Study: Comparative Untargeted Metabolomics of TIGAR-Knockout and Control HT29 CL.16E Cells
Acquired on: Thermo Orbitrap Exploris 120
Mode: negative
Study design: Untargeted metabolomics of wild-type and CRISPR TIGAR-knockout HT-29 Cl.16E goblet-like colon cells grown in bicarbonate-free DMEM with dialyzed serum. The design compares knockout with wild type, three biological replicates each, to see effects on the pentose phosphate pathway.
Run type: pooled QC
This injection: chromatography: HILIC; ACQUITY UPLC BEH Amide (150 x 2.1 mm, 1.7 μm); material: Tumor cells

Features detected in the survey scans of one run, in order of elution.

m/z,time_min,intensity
604.784,7.78,3.7e5
843.714,7.78,3.6e5
810.070,7.78,3.0e5
985.333,7.78,2.8e5
520.845,7.78,2.3e5
866.377,7.78,2.3e5
410.865,7.78,1.7e5
834.721,7.78,1.6e5
695.262,7.78,1.5e5
886.195,7.78,4.8e5
396.861,7.78,4.2e5
963.682,7.78,2.5e5
527.329,7.78,2.0e5
934.697,7.78,1.7e5
911.700,7.79,4.9e5
429.879,7.79,3.8e5
420.863,7.79,3.5e5
705.771,7.79,3.2e5
972.004,7.79,2.8e5
484.850,7.79,2.5e5
850.714,7.79,2.3e5
612.861,7.79,2.1e5
816.711,7.79,2.0e5
990.661,7.79,1.9e5
996.677,7.79,1.9e5
400.912,7.79,1.6e5
417.860,7.79,1.6e5
895.701,7.79,7.3e5
1015.671,7.79,4.2e5
879.211,7.79,3.4e5
978.672,7.79,2.9e5
822.054,7.79,2.5e5
770.758,7.79,2.1e5
718.718,7.79,2.0e5
763.253,7.79,1.7e5
1004.169,7.80,7.3e5
434.855,7.80,5.3e5
811.735,7.80,4.4e5
959.173,7.80,4.2e5
936.347,7.80,3.9e5
